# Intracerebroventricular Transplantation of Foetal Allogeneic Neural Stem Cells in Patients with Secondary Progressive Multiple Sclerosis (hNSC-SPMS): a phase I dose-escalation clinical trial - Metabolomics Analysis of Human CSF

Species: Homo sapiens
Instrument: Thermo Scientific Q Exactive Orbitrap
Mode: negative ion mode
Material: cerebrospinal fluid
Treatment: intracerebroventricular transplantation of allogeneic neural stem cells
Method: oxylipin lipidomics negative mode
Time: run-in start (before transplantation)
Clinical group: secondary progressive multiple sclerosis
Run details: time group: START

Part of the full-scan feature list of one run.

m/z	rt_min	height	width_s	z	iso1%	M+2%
329.234	3.38	1.8e5	3	1	18	-
330.953	3.38	2.3e5	6	-	-	-
375.024	3.38	2.0e5	3	-	-	-
185.118	3.38	1.8e5	78	-	-	-
433.964	3.39	2.0e5	3	-	-	-
121.028	3.39	1.7e5	168	-	-	-
164.927	3.39	1.5e5	99	-	-	-
601.027	3.39	1.4e5	3	-	-	-
406.972	3.39	1.4e5	1	-	-	-
143.070	3.39	1.2e5	152	-	-	-
463.234	3.39	2.7e5	3	-	-	-
381.966	3.39	2.1e5	4	-	-	-
294.994	3.39	1.9e5	4	-	-	-
159.065	3.39	1.7e5	1	-	-	-
151.005	3.39	1.2e5	3	-	-	-
439.922	3.40	2.9e5	2	-	-	-
243.035	3.40	2.9e5	3	-	-	-
284.085	3.40	2.2e5	2	-	-	-
357.014	3.40	2.0e5	2	-	-	-
150.008	3.40	2.0e5	3	-	-	-
203.059	3.40	1.9e5	8	-	-	-
146.960	3.40	1.9e5	5	-	-	-
384.950	3.40	1.6e5	4	-	-	-
320.985	3.40	1.6e5	3	-	-	-
509.119	3.40	1.6e5	3	-	-	-
378.952	3.40	1.4e5	2	-	-	-
222.316	3.40	1.4e5	2	-	-	-
277.033	3.40	3.5e5	3	-	-	-
221.048	3.40	3.3e5	3	-	-	-
608.036	3.40	3.2e5	2	-	-	-
351.034	3.40	3.0e5	1	-	-	-
310.989	3.40	2.8e5	4	-	-	-
158.978	3.40	2.0e5	52	-	-	-
327.034	3.40	1.6e5	4	-	-	-
423.936	3.40	1.6e5	6	-	-	-
463.113	3.40	1.4e5	17	-	-	-
192.980	3.40	1.4e5	4	-	-	-
330.029	3.40	1.3e5	4	-	-	-
600.026	3.41	3.1e5	4	-	-	-
365.921	3.41	3.0e5	11	-	-	-
449.951	3.41	2.1e5	3	-	-	-
441.920	3.41	1.8e5	3	-	-	-
383.011	3.41	2.5e5	5	-	-	-
336.989	3.41	2.1e5	3	-	-	-
146.982	3.41	1.3e5	27	-	-	-
462.117	3.42	2.3e5	49	-	-	-
508.122	3.42	1.7e5	34	-	-	-
173.081	3.42	1.3e5	2	-	-	-
331.954	3.42	8.2e4	3	-	-	-
382.003	3.42	2.7e5	8	-	-	-
171.027	3.43	1.5e5	2	-	-	-
398.034	3.43	1.3e5	4	-	-	-
385.979	3.43	1.2e5	3	-	-	-
199.133	3.43	1.2e5	32	-	-	-
157.086	3.43	9.5e4	49	-	-	-
356.029	3.43	8.4e4	3	-	-	-
430.006	3.44	1.4e5	5	-	-	-
505.980	3.44	9.1e4	3	-	-	-
321.982	3.44	8.6e4	2	-	-	-
146.922	3.44	7.7e4	1	-	-	-
159.101	3.44	6.6e4	2	-	-	-
134.864	3.44	6.4e4	14	-	-	-
164.894	3.44	5.2e4	24	-	-	-
374.954	3.44	1.5e5	9	-	-	-
381.951	3.44	8.6e4	3	-	-	-
315.075	3.44	8.0e4	2	-	-	-
353.049	3.44	6.6e4	3	-	-	-
162.838	3.44	5.9e4	12	-	-	-
127.037	3.44	4.5e4	4	-	-	-
223.119	3.45	1.3e5	1	-	-	-
396.019	3.45	7.0e4	3	-	-	-
239.161	3.45	6.0e4	2	-	-	-
143.045	3.45	5.2e4	57	-	-	-
136.893	3.45	4.3e4	10	-	-	-
105.044	3.45	4.2e4	17	-	-	-
355.987	3.45	1.6e5	5	-	-	-
302.985	3.45	6.0e4	2	-	-	-
208.953	3.45	5.7e4	4	-	-	-
175.959	3.45	3.6e4	7	-	-	-
215.128	3.46	4.5e4	33	-	-	-
118.925	3.46	3.9e4	2	-	-	-
431.007	3.46	3.8e4	1	-	-	-
243.160	3.46	2.1e5	4	1	26	-
121.039	3.46	6.6e4	25	-	-	-
240.448	3.46	4.3e4	3	-	-	-
136.909	3.46	4.2e4	12	-	-	-
144.065	3.46	3.5e4	56	-	-	-
367.987	3.46	2.7e4	5	-	-	-
101.023	3.46	2.6e4	21	-	-	-
160.975	3.46	2.2e4	5	-	-	-
232.997	3.47	6.2e4	6	-	-	-
127.869	3.47	6.0e4	12	-	-	-
112.039	3.47	4.8e4	33	-	-	-
224.671	3.47	4.2e4	4	-	-	-
241.447	3.47	3.9e4	2	-	-	-
297.993	3.47	3.7e4	2	-	-	-
197.093	3.47	3.4e4	12	-	-	-
183.077	3.47	3.1e4	33	-	-	-
202.939	3.47	2.8e4	23	-	-	-
195.113	3.47	2.6e4	16	-	-	-
223.681	3.47	2.3e4	3	-	-	-
125.872	3.47	8.9e4	13	-	-	-
530.086	3.47	7.0e4	2	-	-	-
168.835	3.47	6.7e4	15	-	-	-
185.081	3.47	5.0e4	14	-	-	-
239.949	3.47	4.6e4	15	-	-	-
172.829	3.47	4.1e4	14	-	-	-
327.993	3.47	4.1e4	3	-	-	-
396.036	3.47	3.5e4	2	-	-	-
168.066	3.47	3.3e4	5	-	-	-
213.113	3.47	3.2e4	29	-	-	-
112.998	3.47	3.2e4	2	-	-	-
345.958	3.47	3.2e4	5	-	-	-
151.039	3.47	3.0e4	5	-	-	-
291.102	3.47	3.0e4	3	-	-	-
154.995	3.47	3.0e4	11	-	-	-
204.980	3.47	2.7e4	10	-	-	-
137.034	3.47	2.6e4	19	-	-	-
494.110	3.48	2.5e5	3	1	31	14
346.054	3.48	2.4e5	3	-	-	-
325.996	3.48	6.2e4	2	-	-	-
178.920	3.48	4.6e4	11	-	-	-
308.035	3.48	4.2e4	4	-	-	-
207.836	3.48	3.8e4	11	-	-	-
456.181	3.48	3.8e4	2	-	-	-
148.979	3.48	3.6e4	36	-	-	-
532.082	3.48	3.1e4	2	-	-	-
141.054	3.48	3.0e4	2	-	-	-
155.070	3.48	2.9e4	40	-	-	-
230.913	3.48	2.7e4	5	-	-	-
178.948	3.48	2.6e4	7	-	-	-
202.108	3.48	2.4e4	14	-	-	-
183.138	3.48	2.2e4	4	-	-	-
187.097	3.48	1.3e5	24	-	-	-
146.922	3.48	8.8e4	19	-	-	-
123.901	3.48	6.5e4	17	-	-	-
357.014	3.48	6.4e4	6	-	-	-
199.940	3.48	4.0e4	16	-	-	-
392.078	3.48	3.8e4	2	-	-	-
130.982	3.48	3.2e4	30	-	-	-
183.102	3.48	3.0e4	28	-	-	-
176.082	3.48	2.9e4	3	-	-	-
344.075	3.48	2.7e4	2	-	-	-
110.023	3.48	2.3e4	21	-	-	-
156.066	3.48	2.2e4	15	-	-	-
125.096	3.48	2.1e4	3	-	-	-
129.018	3.48	2.1e4	25	-	-	-
190.928	3.49	1.5e5	13	-	-	-
170.832	3.49	8.2e4	16	-	-	-
336.025	3.49	6.0e4	2	-	-	-
159.065	3.49	5.6e4	34	-	-	-
144.958	3.49	5.1e4	12	-	-	-
141.066	3.49	4.6e4	56	-	-	-
234.911	3.49	2.6e4	11	-	-	-
285.082	3.49	2.5e4	5	-	-	-
210.950	3.49	2.4e4	8	-	-	-
193.098	3.49	2.3e4	19	-	-	-
158.081	3.49	2.1e4	33	-	-	-
102.947	3.49	7.5e4	12	-	-	-
223.676	3.49	5.6e4	4	-	-	-
149.936	3.49	4.9e4	18	-	-	-
125.071	3.49	4.4e4	24	-	-	-
166.086	3.49	3.9e4	35	-	-	-
240.911	3.49	3.8e4	11	-	-	-
166.923	3.49	3.6e4	9	-	-	-
128.070	3.49	2.5e4	9	-	-	-
118.926	3.50	4.7e4	6	-	-	-
102.932	3.50	3.0e4	8	-	-	-
151.087	3.50	2.7e4	21	-	-	-
255.122	3.50	2.3e4	4	-	-	-
171.946	3.50	2.2e4	15	-	-	-
144.942	3.50	2.0e4	9	-	-	-
373.045	3.51	1.7e5	3	1	31	15
143.070	3.51	8.6e4	46	-	-	-
192.928	3.51	5.9e4	27	-	-	-
419.977	3.51	2.9e4	8	-	-	-
190.011	3.51	2.7e4	4	-	-	-
124.039	3.51	2.4e4	27	-	-	-
299.186	3.51	2.1e4	4	-	-	-
187.133	3.51	1.1e5	9	-	-	-
235.944	3.51	9.3e4	12	-	-	-
270.207	3.51	6.5e4	3	-	-	-
206.972	3.51	3.9e4	10	-	-	-
217.112	3.51	3.5e4	9	-	-	-
267.929	3.51	2.4e4	3	-	-	-
229.874	3.51	2.4e4	1	-	-	-
116.919	3.51	2.3e4	3	-	-	-
112.998	3.51	2.2e4	18	-	-	-
288.936	3.51	2.0e4	3	-	-	-
146.938	3.52	2.0e5	14	-	-	-
283.192	3.52	5.5e4	7	-	-	-
239.903	3.52	5.2e4	12	-	-	-
182.920	3.52	2.5e4	11	-	-	-
146.081	3.52	2.4e4	3	-	-	-
205.839	3.52	4.7e4	8	-	-	-
167.082	3.52	3.9e4	55	-	-	-
169.086	3.52	3.8e4	29	-	-	-
425.933	3.52	3.7e4	8	-	-	-
443.280	3.52	3.2e4	2	-	-	-
188.949	3.53	5.4e4	13	-	-	-
161.893	3.53	4.9e4	24	-	-	-
160.841	3.53	4.4e4	13	-	-	-
247.982	3.53	3.3e4	14	-	-	-
139.050	3.53	2.7e4	19	-	-	-
285.126	3.53	2.3e4	12	-	-	-
145.930	3.53	6.8e4	14	-	-	-
207.931	3.53	5.2e4	14	-	-	-
231.932	3.53	3.8e4	15	-	-	-
307.856	3.53	2.4e4	11	-	-	-
327.218	3.53	2.3e4	5	-	-	-
180.973	3.54	9.4e4	16	-	-	-
227.128	3.54	5.0e4	11	-	-	-
147.920	3.54	4.5e4	18	-	-	-
138.019	3.54	2.2e4	23	-	-	-
515.122	3.55	1.4e5	2	1	23	-
160.892	3.55	7.7e4	26	-	-	-
247.963	3.55	2.4e4	12	-	-	-
227.092	3.55	2.2e4	5	-	-	-
257.819	3.55	2.1e4	5	-	-	-
241.119	3.55	2.1e4	30	-	-	-
212.916	3.55	2.0e4	6	-	-	-
255.160	3.55	5.5e4	3	-	-	-
505.093	3.55	3.0e4	2	-	-	-
197.807	3.55	3.0e4	11	-	-	-
583.110	3.55	2.6e4	2	-	-	-
209.118	3.55	2.3e4	7	-	-	-
219.845	3.55	2.2e4	10	-	-	-
134.035	3.56	3.8e4	36	-	-	-
431.265	3.56	3.8e4	2	-	-	-
264.030	3.56	3.2e4	15	-	-	-
376.024	3.56	2.8e4	4	-	-	-
358.014	3.56	2.5e4	2	-	-	-
209.129	3.56	2.2e4	20	-	-	-
221.983	3.56	3.9e4	15	-	-	-
459.203	3.57	1.5e5	2	1	34	-
235.926	3.57	9.1e4	15	-	-	-
211.133	3.57	6.3e4	4	-	-	-
253.217	3.57	4.3e4	20	-	-	-
233.947	3.57	2.1e4	12	-	-	-
152.071	3.57	2.0e4	32	-	-	-
289.937	3.58	1.1e5	21	-	-	-
162.892	3.58	1.0e5	26	-	-	-
303.989	3.58	9.0e4	19	-	-	-
159.893	3.58	8.1e4	26	-	-	-
191.107	3.58	4.1e4	5	-	-	-
267.072	3.58	3.2e4	19	-	-	-
205.988	3.58	3.2e4	15	-	-	-
441.920	3.58	3.0e4	4	-	-	-
187.941	3.58	3.0e4	17	-	-	-
195.810	3.58	2.9e4	12	-	-	-
608.036	3.58	2.7e4	3	-	-	-
309.171	3.58	2.1e4	4	-	-	-
227.004	3.58	3.2e5	3	-	-	-
351.034	3.58	1.9e5	4	1	25	45
178.977	3.58	9.7e4	16	-	-	-
403.946	3.58	7.5e4	3	1	27	41
253.955	3.58	4.3e4	14	-	-	-
193.926	3.58	3.7e4	20	-	-	-
236.912	3.58	2.9e4	18	-	-	-
150.915	3.58	2.8e4	11	-	-	-
179.935	3.58	2.7e4	10	-	-	-
281.950	3.58	2.3e4	13	-	-	-
181.897	3.58	2.2e4	14	-	-	-
439.923	3.59	4.4e4	4	-	-	-
405.089	3.59	4.2e4	3	-	-	-
413.975	3.59	3.4e4	4	-	-	-
292.995	3.59	3.4e4	3	-	-	-
225.378	3.59	2.0e4	3	-	-	-
223.376	3.59	1.9e5	3	-	-	-
239.446	3.59	1.0e5	3	-	-	-
222.684	3.59	8.9e4	1	-	-	-
238.677	3.59	4.9e4	4	-	-	-
118.925	3.59	3.4e4	3	-	-	-
225.360	3.59	2.0e4	2	-	-	-
315.058	3.60	1.1e5	4	-	-	-
361.063	3.60	5.5e4	4	-	-	-
103.919	3.60	4.2e4	14	-	-	-
243.018	3.60	2.7e4	2	-	-	-
316.057	3.60	2.1e4	3	-	-	-
249.153	3.61	2.6e4	10	-	-	-
221.082	3.62	2.6e5	5	1	13	-
601.323	3.62	9.2e4	2	1	30	-
289.069	3.62	3.2e4	5	-	-	-
164.930	3.62	2.3e4	9	-	-	-
194.924	3.62	2.0e4	19	-	-	-
325.250	3.62	6.4e4	3	-	-	-
373.045	3.63	3.3e5	3	1	27	17
445.296	3.63	1.7e5	3	1	30	-
427.032	3.63	3.8e4	2	-	-	-
419.051	3.63	3.3e4	3	-	-	-
533.239	3.63	2.1e4	2	-	-	-
513.284	3.63	2.0e4	2	-	-	-
144.922	3.64	3.5e4	19	-	-	-
167.019	3.65	1.7e5	2	-	-	-
209.067	3.65	5.8e4	3	-	-	-
150.988	3.65	4.2e4	2	-	-	-
505.980	3.65	2.3e4	3	-	-	-
125.096	3.65	2.0e4	7	-	-	-
150.008	3.65	1.1e5	3	-	-	-
286.064	3.65	7.8e4	2	-	-	-
287.062	3.65	6.8e4	3	-	-	-
277.034	3.65	3.4e4	3	-	-	-
193.086	3.65	2.2e4	10	-	-	-
168.019	3.65	2.1e4	1	-	-	-
153.091	3.65	2.0e4	25	-	-	-
195.138	3.66	2.7e5	3	1	11	-
239.128	3.66	1.7e5	3	1	13	-
269.131	3.66	8.9e4	4	1	19	-
225.113	3.66	6.2e4	3	-	-	-
583.256	3.66	3.1e4	2	-	-	-
401.254	3.66	2.9e4	3	-	-	-
307.117	3.66	2.6e4	2	-	-	-
251.129	3.66	2.3e4	3	-	-	-
309.171	3.69	4.8e4	2	-	-	-
315.137	3.70	9.1e4	3	1	18	-
222.683	3.70	3.6e4	3	-	-	-
243.124	3.70	2.4e4	29	-	-	-
503.202	3.70	2.0e4	8	-	-	-
283.111	3.71	1.4e5	3	1	19	-
501.205	3.71	7.1e4	5	-	-	-
267.160	3.71	2.3e4	12	-	-	-
346.177	3.72	3.0e4	2	-	-	-
608.102	3.72	2.6e4	2	-	-	-
412.161	3.72	2.2e4	19	-	-	-
558.119	3.73	3.3e5	3	1	30	6
301.023	3.73	3.0e5	2	-	-	-
329.234	3.73	1.8e5	3	1	22	-
503.229	3.73	1.6e5	2	1	39	-
421.084	3.73	1.0e5	2	-	-	-
301.006	3.73	8.4e4	3	-	-	-
259.013	3.73	8.0e4	2	-	-	-
669.438	3.73	7.0e4	2	1	45	-
334.048	3.73	5.8e4	1	-	-	-
554.125	3.73	4.2e4	2	-	-	-
118.926	3.73	3.9e4	10	-	-	-
517.244	3.73	3.7e4	2	-	-	-
658.135	3.73	3.4e4	1	-	-	-
572.172	3.73	2.6e4	2	-	-	-
213.076	3.73	2.2e4	14	-	-	-
397.221	3.73	2.2e4	3	-	-	-
697.469	3.73	2.1e4	1	-	-	-
375.025	3.73	3.2e5	2	1	25	-
367.029	3.73	2.7e5	2	1	21	47
315.058	3.73	2.3e5	2	-	-	-
241.002	3.73	1.2e5	2	-	-	-
282.995	3.73	1.1e5	2	-	-	-
159.975	3.73	1.0e5	46	-	-	-
243.018	3.73	8.0e4	2	-	-	-
345.228	3.73	7.3e4	2	-	-	-
323.220	3.73	7.1e4	2	-	-	-
626.107	3.73	6.7e4	2	1	40	-
208.976	3.73	5.1e4	2	-	-	-
302.022	3.73	5.1e4	2	-	-	-
361.063	3.73	4.9e4	3	-	-	-
201.113	3.73	4.9e4	35	-	-	-
101.932	3.73	4.8e4	7	-	-	-
284.974	3.73	4.7e4	1	-	-	-
127.039	3.73	3.7e4	50	-	-	-
256.236	3.73	3.3e4	14	-	-	-
502.209	3.73	2.2e4	6	-	-	-
357.014	3.74	3.0e5	2	1	24	19
351.035	3.74	1.6e5	4	1	22	45
221.154	3.74	1.5e5	2	1	18	-
361.163	3.74	9.2e4	2	1	23	-
411.158	3.74	8.2e4	30	-	-	-
134.893	3.74	7.3e4	17	-	-	-
405.089	3.74	6.9e4	3	-	-	-
128.034	3.74	5.6e4	33	-	-	-
573.365	3.74	4.3e4	4	-	-	-
548.090	3.74	4.2e4	2	-	-	-
311.063	3.74	3.8e4	3	-	-	-
220.146	3.74	3.6e4	2	-	-	-
316.057	3.74	3.6e4	2	-	-	-
225.360	3.74	3.4e4	3	-	-	-
317.054	3.74	3.2e4	2	-	-	-
401.254	3.74	2.6e4	9	-	-	-
201.940	3.74	2.4e4	22	-	-	-
271.013	3.74	2.4e4	3	-	-	-
209.154	3.74	2.3e4	13	-	-	-
167.070	3.74	2.1e4	25	-	-	-
224.654	3.74	2.1e4	2	-	-	-
165.055	3.74	2.0e4	12	-	-	-
257.139	3.74	2.0e4	16	-	-	-
236.105	3.75	2.3e5	2	1	12	-
227.165	3.75	9.1e4	17	-	-	-
222.679	3.75	7.8e4	5	-	-	-
309.084	3.75	5.5e4	4	-	-	-
238.674	3.75	3.8e4	3	-	-	-
413.155	3.75	2.7e4	16	-	-	-
223.380	3.75	2.3e4	3	-	-	-
431.265	3.75	3.6e4	3	-	-	-
431.229	3.75	2.7e4	5	-	-	-
705.329	3.76	3.4e5	2	1	42	11
695.299	3.76	4.3e4	2	-	-	-
331.249	3.77	2.2e4	3	-	-	-
257.176	3.77	2.5e5	3	1	16	-
467.265	3.77	1.5e5	2	1	24	-
237.044	3.77	6.3e4	5	-	-	-
253.075	3.77	4.6e4	3	-	-	-
279.158	3.77	4.2e4	2	-	-	-
